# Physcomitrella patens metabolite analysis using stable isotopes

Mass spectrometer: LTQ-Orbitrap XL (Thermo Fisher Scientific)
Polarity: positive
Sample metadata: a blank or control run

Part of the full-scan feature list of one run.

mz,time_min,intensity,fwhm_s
141.959,0.27,3.1e5,26
158.003,0.27,2.7e5,26
158.961,0.47,7.8e5,45
182.985,0.63,6.2e5,38
195.088,0.71,4.1e5,14
186.956,0.86,5.2e5,88
199.988,0.86,3.3e5,83
141.959,0.86,2.9e5,48
158.003,0.86,2.7e5,64
158.961,0.94,6.2e5,10
154.119,1.10,2.6e5,28
154.119,1.34,2.6e5,7
158.961,1.42,5.7e5,38
141.959,1.58,2.3e5,21
171.149,1.58,1.7e5,29
158.003,1.65,2.3e5,21
154.119,1.73,2.9e5,21
199.988,1.93,2.1e5,49
158.961,1.97,4.4e5,49
186.956,1.97,4.3e5,79
141.959,2.01,2.4e5,44
171.149,2.01,1.6e5,14
158.003,2.17,2.5e5,64
171.149,2.21,1.7e5,57
158.961,2.75,2.6e5,10
250.991,2.79,3.0e4,389
182.985,2.91,4.0e5,27
154.119,2.91,2.9e5,52
141.959,2.91,2.5e5,17
694.387,2.91,3.5e4,237
208.191,2.91,3.1e4,565
182.985,3.12,3.3e5,15
171.149,3.25,1.7e5,31
195.088,3.29,5.3e5,48
141.959,3.29,2.5e5,20
186.956,3.33,2.8e5,66
182.985,3.42,3.4e5,82
154.119,3.42,2.8e5,79
324.217,3.42,2.9e4,645
141.959,3.59,2.5e5,20
171.149,3.59,1.7e5,13
158.003,3.76,1.4e5,28
775.421,3.93,4.9e4,242
195.088,3.97,5.4e5,31
141.959,3.97,2.7e5,23
559.314,3.97,3.5e4,285
802.440,4.01,1.0e5,244
154.119,4.27,2.5e5,23
186.956,4.40,1.9e5,46
667.368,4.40,2.3e4,230
195.088,4.52,5.5e5,33
158.003,4.61,1.4e5,41
195.088,4.65,5.7e5,13
141.959,4.65,2.7e5,20
171.149,4.65,1.6e5,46
158.961,4.65,1.2e5,15
204.027,4.65,6.3e4,315
268.061,4.65,3.1e4,221
176.032,4.65,2.6e4,341
167.013,4.69,7.1e4,13
184.003,4.69,2.9e4,13
171.992,4.69,2.1e4,13
171.149,4.82,1.7e5,18
158.961,4.87,1.2e5,26
141.959,4.99,2.6e5,23
158.003,5.04,1.2e5,41
154.119,5.08,2.4e5,41
171.149,5.08,1.6e5,13
182.985,5.12,2.8e5,38
158.961,5.25,1.0e5,15
141.959,5.42,2.7e5,82
154.119,5.42,2.2e5,18
171.149,5.47,1.6e5,46
158.961,5.51,8.9e4,103
154.119,5.77,2.2e5,21
775.421,5.77,3.9e4,106
802.440,5.89,7.6e4,106
158.003,5.94,9.4e4,113
182.985,5.98,2.7e5,88
233.980,6.41,3.4e4,337
209.024,6.41,2.1e4,188
250.051,6.54,6.8e4,224
227.035,6.54,5.2e4,180
237.977,6.58,2.2e4,188
141.959,6.63,2.5e5,10
191.954,6.63,6.3e4,254
209.964,6.71,6.0e4,190
118.943,6.75,1.9e4,155
260.975,7.06,2.3e4,278
186.956,7.10,1.3e5,30
182.985,7.14,3.1e5,46
141.959,7.14,2.9e5,18
171.149,7.14,1.7e5,40
223.980,7.14,7.9e4,45
214.004,7.14,5.9e4,20
128.951,7.14,2.7e4,25
170.982,7.14,2.7e4,20
177.956,7.14,2.3e4,17
265.006,7.14,2.3e4,25
205.969,7.14,1.9e4,27
